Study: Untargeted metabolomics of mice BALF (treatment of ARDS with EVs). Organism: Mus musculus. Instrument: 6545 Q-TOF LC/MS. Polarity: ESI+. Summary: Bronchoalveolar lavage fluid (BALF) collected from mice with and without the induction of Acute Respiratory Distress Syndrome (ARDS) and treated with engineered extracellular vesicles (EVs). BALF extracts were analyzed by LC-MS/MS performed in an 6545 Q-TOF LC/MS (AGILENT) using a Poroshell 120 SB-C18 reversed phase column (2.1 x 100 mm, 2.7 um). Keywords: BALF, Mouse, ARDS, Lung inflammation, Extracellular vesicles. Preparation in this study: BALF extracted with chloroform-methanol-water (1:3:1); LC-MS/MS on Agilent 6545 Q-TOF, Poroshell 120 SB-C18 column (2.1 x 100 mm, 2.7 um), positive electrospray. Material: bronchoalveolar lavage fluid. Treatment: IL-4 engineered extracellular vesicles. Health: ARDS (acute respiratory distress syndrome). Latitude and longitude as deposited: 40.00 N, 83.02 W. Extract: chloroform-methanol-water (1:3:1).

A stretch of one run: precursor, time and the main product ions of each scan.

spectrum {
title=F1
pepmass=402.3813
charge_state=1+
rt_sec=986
71.0862=0.01
77.0047=0.05
86.0940=0.05
95.0842=0.02
99.1199=0.04
101.0445=0.04
109.0980=0.03
110.1029=0.02
115.0565=0.02
117.0364=0.04
117.0775=0.05
118.0387=0.02
119.0524=0.14
129.0196=0.03
135.0821=0.03
166.0632=0.03
171.1157=0.04
179.1372=0.03
185.0828=0.09
191.1407=0.02
293.1781=0.08
294.1855=0.06
295.1940=0.46
297.2577=0.03
321.2111=0.02
325.2007=0.06
327.2169=0.04
328.2809=0.01
340.3590=0.11
358.3653=0.02
366.3528=0.25
367.1925=0.05
368.1970=0.02
370.3498=0.04
384.3676=0.31
402.3829=1.00
}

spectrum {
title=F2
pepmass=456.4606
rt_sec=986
137.1210=0.01
214.1522=0.02
326.2753=0.03
386.7649=0.02
410.9494=0.01
425.1456=0.01
438.4101=0.01
439.4163=0.02
439.7303=0.02
448.1612=0.02
456.4611=1.00
}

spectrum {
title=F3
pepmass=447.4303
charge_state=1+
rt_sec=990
69.0687=0.05
85.1021=0.09
89.0563=0.02
137.1313=0.03
171.0611=0.07
256.9600=0.01
269.1866=0.11
299.1997=0.05
315.1145=0.05
337.0827=0.03
351.1320=0.03
351.1635=0.01
361.2443=0.03
365.1396=0.01
379.1520=0.01
383.8422=0.02
387.3280=0.02
389.2295=0.01
447.4310=1.00
}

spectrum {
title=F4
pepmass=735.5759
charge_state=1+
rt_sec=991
184.0747=1.00
184.1415=0.03
185.0780=0.13
735.5745=0.12
}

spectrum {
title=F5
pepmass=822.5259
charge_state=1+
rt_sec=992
57.0354=0.06
67.0520=0.03
86.0972=0.14
89.0576=0.08
95.0841=0.05
146.9827=0.12
157.0827=0.02
210.1222=0.07
265.1639=0.04
297.8835=0.02
393.2437=0.02
398.3393=0.02
405.3622=0.04
476.3133=0.07
478.3399=0.07
482.5056=0.04
499.1444=0.04
502.3427=0.04
502.3680=0.02
518.1456=0.03
549.4857=0.06
571.4699=0.13
572.4681=0.04
694.4003=0.02
695.4655=0.27
696.4535=0.03
754.5366=1.00
755.5460=0.08
756.5491=0.03
793.5494=0.03
}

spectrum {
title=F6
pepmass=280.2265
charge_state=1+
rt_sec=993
79.0550=0.66
80.0588=0.69
107.0879=0.75
150.0290=1.00
216.7456=0.30
227.2191=0.16
}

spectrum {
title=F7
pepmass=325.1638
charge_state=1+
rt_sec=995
80.9460=0.13
105.0664=0.54
107.0849=0.95
115.0745=0.35
178.0203=0.08
198.2549=0.08
201.0152=0.60
293.1342=0.24
293.1951=1.00
319.9725=0.08
}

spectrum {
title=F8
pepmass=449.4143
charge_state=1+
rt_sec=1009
69.0693=0.03
71.0841=0.08
82.9469=0.06
86.0939=0.08
89.0600=0.11
149.9465=0.04
187.1497=0.03
236.1039=0.03
236.1635=0.02
236.1985=1.00
236.2441=0.06
238.2464=0.06
266.2846=0.04
275.1642=0.04
301.2885=0.04
329.9895=0.03
336.3389=0.04
339.8432=0.04
375.1420=0.02
381.0600=0.06
386.9306=0.06
399.2207=0.07
410.7815=0.09
421.2485=0.04
}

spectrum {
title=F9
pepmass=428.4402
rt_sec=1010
58.0658=0.05
85.0990=0.02
214.2174=0.06
215.2234=0.06
283.2859=0.02
315.2726=0.01
340.3445=0.02
341.2471=0.01
349.1840=0.02
353.2269=0.02
355.3287=0.01
360.3289=0.04
365.1476=0.02
378.9930=0.01
384.6973=0.02
396.0057=0.01
396.4060=0.06
397.4044=0.01
412.2601=0.04
412.7654=0.05
413.2677=0.02
417.2094=0.02
428.4399=1.00
}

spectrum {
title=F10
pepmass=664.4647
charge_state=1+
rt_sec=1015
87.0449=0.10
88.0255=0.13
88.0652=0.02
146.9770=0.03
177.0519=0.08
184.0798=0.13
210.0861=0.09
232.1280=0.02
298.2488=0.03
309.2780=0.08
319.1982=0.05
321.2053=0.04
327.0754=0.03
328.0819=0.05
334.9928=0.16
363.1877=0.06
381.4190=0.05
385.0869=0.04
409.3757=0.07
425.4377=0.05
437.7359=0.14
440.2062=0.17
450.2961=0.03
479.3340=0.03
495.2693=0.48
496.2673=0.75
496.4380=0.03
497.3741=0.02
499.3694=0.02
551.3271=0.18
552.3331=1.00
553.3334=0.03
553.5705=0.03
607.3950=0.12
608.3960=0.85
608.7548=0.03
}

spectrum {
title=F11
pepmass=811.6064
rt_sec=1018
80.1108=0.01
184.0735=0.08
226.9504=0.01
516.2990=0.02
715.0830=0.01
768.5378=0.03
790.9150=0.02
798.0207=0.01
811.6023=1.00
}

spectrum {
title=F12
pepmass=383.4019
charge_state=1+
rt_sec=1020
80.9468=0.23
86.0948=0.11
90.9719=0.07
91.0534=0.14
107.0484=0.26
107.0671=0.06
107.0876=0.10
121.0971=0.20
147.0992=0.10
147.1161=0.08
155.1404=0.18
165.0013=0.21
165.1596=0.14
167.1036=0.10
191.1449=0.92
193.1183=0.15
205.1236=1.00
206.1237=0.05
215.1420=0.15
235.1713=0.39
237.0774=0.03
285.2567=0.07
327.1831=0.29
334.0505=0.57
334.3467=0.08
335.0560=0.29
337.1998=0.13
338.3494=0.08
}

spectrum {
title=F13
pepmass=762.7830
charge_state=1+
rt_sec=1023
86.0968=0.06
184.0738=0.80
185.0775=0.19
186.0798=0.11
186.2241=0.04
425.4482=1.00
426.4507=0.05
697.4622=0.02
}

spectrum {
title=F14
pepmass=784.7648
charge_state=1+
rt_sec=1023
73.0634=0.02
125.0011=0.03
146.9819=0.07
184.0743=1.00
185.0768=0.12
186.0770=0.05
187.0908=0.03
360.3235=0.11
447.4305=0.82
447.7316=0.02
601.5076=0.05
725.5005=0.02
782.5425=0.03
}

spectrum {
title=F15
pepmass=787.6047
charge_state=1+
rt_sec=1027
60.0815=0.02
86.0960=0.05
184.0742=1.00
185.0773=0.12
186.0713=0.03
450.3842=0.03
512.6044=0.03
676.3745=0.02
787.6055=0.12
}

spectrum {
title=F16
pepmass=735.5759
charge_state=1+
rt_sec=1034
184.0742=1.00
184.1235=0.04
185.0766=0.12
735.5753=0.12
}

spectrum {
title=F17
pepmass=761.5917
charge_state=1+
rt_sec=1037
86.0976=0.03
87.0966=0.03
184.0746=1.00
184.1240=0.02
185.0788=0.16
761.5901=0.12
}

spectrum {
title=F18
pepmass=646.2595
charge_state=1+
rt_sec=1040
80.9478=0.09
85.0988=0.10
89.0601=0.53
104.1096=0.16
133.0874=0.65
133.1781=0.05
134.0860=0.07
135.0942=0.05
177.1106=0.46
178.1146=0.07
179.1159=0.29
184.0706=0.04
210.1859=0.09
240.0977=0.06
249.1333=0.14
371.6838=0.14
455.1892=0.02
459.2828=0.06
460.2883=0.20
461.2864=0.17
476.3181=0.03
478.3292=0.21
502.2573=0.12
505.4859=0.05
516.3536=0.04
518.8049=0.05
546.2282=0.05
549.4981=0.06
551.5101=0.10
573.4763=0.11
617.3856=0.12
638.7390=0.02
639.4241=0.03
644.1453=0.10
646.2584=1.00
}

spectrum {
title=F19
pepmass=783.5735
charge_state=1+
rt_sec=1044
86.0964=0.05
146.9798=0.02
184.0732=1.00
185.0784=0.16
478.3259=0.02
598.4863=0.02
600.5090=0.04
724.4930=0.06
783.5734=0.23
}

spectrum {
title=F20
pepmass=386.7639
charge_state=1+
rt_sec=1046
60.0820=0.05
86.0966=0.28
95.0857=0.03
97.1001=0.04
109.1020=0.03
124.9969=0.07
163.0192=0.06
240.0999=0.03
281.2689=0.03
293.1360=0.07
293.1776=0.14
294.1842=0.08
295.1957=1.00
296.1997=0.14
341.3525=0.06
}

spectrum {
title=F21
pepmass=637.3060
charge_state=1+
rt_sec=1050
57.0688=0.03
59.0505=0.04
83.0474=0.08
86.0978=0.05
99.1150=0.03
133.0862=0.02
184.0724=0.02
215.2546=0.04
239.0460=0.07
283.1852=0.05
297.1918=0.04
337.0230=0.09
469.1173=0.04
525.1836=0.36
581.0505=0.02
581.2443=1.00
582.2415=0.03
637.3033=0.53
}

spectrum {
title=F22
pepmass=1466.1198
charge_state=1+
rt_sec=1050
71.0722=0.02
86.0962=0.02
184.0744=0.67
732.5578=0.47
733.5527=0.03
734.5717=0.45
735.5717=0.02
746.5719=0.03
1466.1212=1.00
}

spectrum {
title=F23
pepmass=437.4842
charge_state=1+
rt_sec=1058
57.0687=0.05
71.0843=0.03
89.0613=0.12
111.1182=0.02
133.0858=0.12
151.0947=0.02
177.1101=0.01
186.2219=0.02
209.0893=0.01
211.0392=0.01
239.1487=0.05
295.1845=0.01
327.2189=0.01
344.0398=0.01
350.9038=0.03
437.4839=1.00
}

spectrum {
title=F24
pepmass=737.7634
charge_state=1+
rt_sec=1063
184.0744=0.42
185.0752=0.13
186.0782=0.18
369.3851=1.00
370.3851=0.03
}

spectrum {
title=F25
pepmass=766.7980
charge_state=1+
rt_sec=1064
95.0844=0.03
150.0993=0.04
151.1423=0.06
158.1924=0.05
177.1240=0.03
187.2280=0.03
369.3856=1.00
370.3867=0.83
370.6706=0.03
371.3908=0.09
371.4226=0.04
397.4170=0.60
398.4196=0.83
399.4353=0.02
400.8221=0.03
478.3299=0.10
504.3445=0.05
625.5121=0.05
638.4296=0.02
638.9315=0.07
}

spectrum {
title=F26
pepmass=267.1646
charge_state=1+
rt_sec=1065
69.0679=0.26
69.0933=0.02
110.9743=0.18
145.0123=0.22
165.0911=0.15
267.1632=1.00
}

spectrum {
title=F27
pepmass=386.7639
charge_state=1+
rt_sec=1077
71.0708=0.03
71.0838=0.02
72.0891=0.03
81.0721=0.04
85.1029=0.03
86.0958=0.14
87.1000=0.02
130.1584=0.04
137.0620=0.03
163.0148=0.05
181.0226=0.02
293.1778=0.03
294.1761=0.04
295.1947=1.00
296.1966=0.14
}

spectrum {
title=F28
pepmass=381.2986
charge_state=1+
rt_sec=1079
57.0695=0.29
58.0736=0.17
84.9604=0.12
85.1001=0.07
106.9294=0.03
107.1198=0.02
121.1025=0.14
121.1202=0.02
159.1154=0.06
163.1472=0.05
203.1767=0.02
231.0176=0.02
248.8368=0.11
264.9934=0.07
268.1674=0.17
285.1693=0.10
304.2144=0.04
331.8933=0.04
333.0469=0.12
349.1410=0.15
361.0197=0.09
381.2990=1.00
}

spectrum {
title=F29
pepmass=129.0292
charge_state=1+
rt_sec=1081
53.9496=0.20
56.9415=0.24
68.9825=0.35
71.0464=0.09
76.9971=0.09
79.0169=0.05
83.0071=0.03
85.0233=0.07
97.0049=1.00
100.9298=0.07
109.0239=0.06
}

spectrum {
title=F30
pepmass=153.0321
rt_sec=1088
55.0179=0.03
84.9593=0.03
88.9528=0.18
90.9931=0.03
120.9335=0.06
120.9793=0.08
121.0027=0.03
121.0398=0.01
132.9508=0.02
133.0235=0.07
133.0464=0.01
133.1139=0.01
135.0193=0.13
136.9345=0.06
138.9514=0.06
153.0318=1.00
}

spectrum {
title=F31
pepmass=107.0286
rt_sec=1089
59.0291=0.02
74.9319=0.25
74.9552=0.01
75.0044=0.03
77.0171=0.10
101.0097=0.03
107.0282=1.00
}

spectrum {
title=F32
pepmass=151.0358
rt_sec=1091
60.9839=0.02
84.9574=0.04
86.9623=0.02
88.9769=0.04
88.9995=0.02
114.9886=0.01
115.0343=0.05
117.9878=0.03
118.9864=0.15
120.9529=0.04
122.9492=0.05
126.9382=0.05
133.0245=0.40
145.9727=0.01
151.0350=1.00
}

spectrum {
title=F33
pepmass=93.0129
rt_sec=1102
60.9489=0.06
60.9865=0.01
75.0014=0.38
78.9580=0.05
84.9584=0.11
90.9968=0.02
93.0127=1.00
}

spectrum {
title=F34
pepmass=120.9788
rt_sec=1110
62.9798=0.03
75.0035=0.12
76.9513=0.03
86.9536=0.05
88.9097=0.04
88.9539=1.00
88.9879=0.02
90.9458=0.04
92.9014=0.08
92.9478=0.03
93.0123=0.15
93.0872=0.02
102.9696=0.07
103.0040=0.10
111.9806=0.03
120.9791=0.38
}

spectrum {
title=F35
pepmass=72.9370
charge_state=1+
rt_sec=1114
55.9334=0.06
56.7174=0.06
56.9647=0.15
58.0425=0.32
58.9699=0.53
59.0001=0.02
71.0615=0.22
71.0935=0.01
72.9366=1.00
}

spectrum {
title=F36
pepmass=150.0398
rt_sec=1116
55.9319=0.03
84.9594=0.14
85.9609=0.03
87.9618=0.21
99.9627=0.03
102.9484=0.24
103.9554=0.11
104.9643=0.33
116.9853=0.19
117.9711=0.75
117.9875=0.33
119.9500=0.19
119.9862=1.00
132.0291=0.10
132.0725=0.02
133.9473=0.08
150.0396=0.40
}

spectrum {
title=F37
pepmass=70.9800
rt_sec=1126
70.9788=0.13
71.0495=1.00
}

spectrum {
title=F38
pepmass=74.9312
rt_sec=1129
65.9756=0.10
66.0108=0.11
71.6322=0.02
74.9315=1.00
}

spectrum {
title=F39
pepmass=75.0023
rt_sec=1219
58.9601=0.04
60.9844=0.20
63.0006=0.31
65.9769=0.13
66.0060=0.35
66.0455=0.02
69.4721=0.25
75.0023=1.00
}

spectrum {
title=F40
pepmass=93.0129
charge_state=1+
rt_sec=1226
60.9488=0.07
60.9861=1.00
61.0170=0.02
61.0408=0.02
62.9882=0.11
74.9299=0.52
75.0009=0.82
84.9610=0.11
90.9974=0.21
}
